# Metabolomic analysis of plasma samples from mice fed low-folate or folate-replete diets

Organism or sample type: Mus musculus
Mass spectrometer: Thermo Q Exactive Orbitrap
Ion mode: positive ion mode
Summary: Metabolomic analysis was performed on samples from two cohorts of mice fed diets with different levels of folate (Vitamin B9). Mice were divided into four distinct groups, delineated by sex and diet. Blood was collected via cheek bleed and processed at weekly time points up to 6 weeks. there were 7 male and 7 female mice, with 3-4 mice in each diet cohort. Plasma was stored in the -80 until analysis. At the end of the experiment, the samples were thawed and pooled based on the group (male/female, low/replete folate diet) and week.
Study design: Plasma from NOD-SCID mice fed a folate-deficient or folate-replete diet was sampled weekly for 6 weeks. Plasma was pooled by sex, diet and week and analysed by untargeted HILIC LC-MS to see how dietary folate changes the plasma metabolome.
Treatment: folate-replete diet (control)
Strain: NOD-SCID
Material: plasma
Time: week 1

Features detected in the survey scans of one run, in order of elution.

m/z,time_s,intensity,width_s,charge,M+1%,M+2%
139.007,411,5.5e5,9,-,-,-
241.998,411,4.5e5,14,-,-,-
139.058,411,4.2e5,15,-,-,-
114.055,411,3.5e5,20,-,-,-
359.112,411,2.8e5,9,-,-,-
180.077,411,2.1e5,14,-,-,-
167.081,411,2.0e5,33,-,-,-
413.778,411,2.0e5,39,-,-,-
351.113,411,1.9e5,12,-,-,-
319.136,411,1.8e5,14,-,-,-
89.618,411,1.8e5,6,-,-,-
353.207,411,1.4e5,11,-,-,-
158.081,411,1.3e5,45,-,-,-
215.103,411,1.1e5,26,-,-,-
206.140,411,1.1e5,29,-,-,-
157.097,411,1.0e5,32,-,-,-
147.076,411,9.0e4,12,-,-,-
113.060,411,8.4e4,6,-,-,-
835.743,412,2.1e5,34,-,-,-
290.035,412,2.0e5,12,-,-,-
367.150,412,1.5e5,15,-,-,-
769.659,412,1.2e5,14,-,-,-
145.061,412,9.9e4,11,-,-,-
231.134,412,8.5e4,11,-,-,-
112.087,413,9.7e5,320,-,-,-
140.047,413,9.3e5,12,1,11,-
235.080,413,5.3e5,35,-,-,-
768.907,413,3.3e5,18,2,64,-
134.081,413,3.2e5,15,-,-,-
93.044,413,2.8e5,11,-,-,-
243.996,413,2.6e5,14,-,-,-
829.552,413,2.0e5,22,-,-,-
119.126,413,1.7e5,16,-,-,-
87.510,413,1.6e5,6,-,-,-
240.095,414,3.7e5,13,-,-,-
257.149,414,2.9e5,39,-,-,-
755.220,414,2.3e5,12,-,-,-
302.121,414,2.1e5,14,-,-,-
369.008,414,1.6e5,13,-,-,-
205.138,414,1.4e5,18,-,-,-
656.168,414,1.2e5,19,-,-,-
190.050,414,1.2e5,34,-,-,-
198.112,414,1.1e5,15,-,-,-
201.087,416,5.8e5,16,-,-,-
188.128,416,5.3e5,16,-,-,-
330.931,416,2.4e5,14,-,-,-
871.277,416,2.2e5,21,-,-,-
142.098,416,1.3e5,53,-,-,-
139.069,416,1.1e5,5,-,-,-
794.603,416,1.0e5,13,-,-,-
126.091,416,9.7e4,13,-,-,-
187.058,417,7.8e5,12,-,-,-
618.181,417,6.8e5,54,-,-,-
280.139,417,5.6e5,18,-,-,-
218.114,417,3.9e5,15,-,-,-
159.076,417,3.7e5,15,-,-,-
209.056,417,3.4e5,13,-,-,-
769.157,417,2.4e5,35,-,-,-
182.102,417,1.9e5,9,-,-,-
478.146,417,1.5e5,13,-,-,-
139.032,417,1.5e5,9,-,-,-
827.261,417,1.5e5,14,-,-,-
89.617,417,1.4e5,9,-,-,-
396.915,417,1.3e5,8,-,-,-
179.045,417,1.1e5,9,-,-,-
391.960,417,1.1e5,7,-,-,-
212.116,417,8.8e4,16,-,-,-
190.107,418,1.4e5,41,-,-,-
104.074,418,1.2e5,8,-,-,-
277.199,418,1.2e5,12,-,-,-
74.024,419,3.6e5,13,-,-,-
729.367,419,3.6e5,36,-,-,-
835.218,419,2.3e5,8,-,-,-
283.032,419,1.7e5,12,-,-,-
244.118,419,1.1e5,20,-,-,-
447.347,419,9.6e4,12,-,-,-
188.103,420,3.2e5,13,-,-,-
146.081,420,1.6e5,31,-,-,-
128.953,420,1.5e5,27,-,-,-
188.054,420,1.0e5,6,-,-,-
719.238,420,1.0e5,5,-,-,-
212.075,420,1.0e5,12,-,-,-
156.138,420,8.9e4,6,-,-,-
870.846,422,8.0e5,16,-,-,-
870.989,422,7.2e5,16,-,-,-
245.077,422,4.6e5,12,-,-,-
155.107,422,3.1e5,47,-,-,-
980.907,422,2.3e5,13,-,-,-
768.656,422,2.0e5,46,-,-,-
232.118,422,1.3e5,22,-,-,-
411.780,422,1.2e5,9,-,-,-
145.979,422,9.3e4,14,-,-,-
217.155,423,6.2e5,15,-,-,-
212.011,423,2.1e5,7,-,-,-
186.160,423,1.6e5,60,-,-,-
166.072,424,9.8e5,13,-,-,-
194.886,424,1.9e5,35,-,-,-
876.552,425,2.4e5,11,3,137,-
198.124,425,9.1e4,8,-,-,-
870.703,426,9.8e5,22,-,-,-
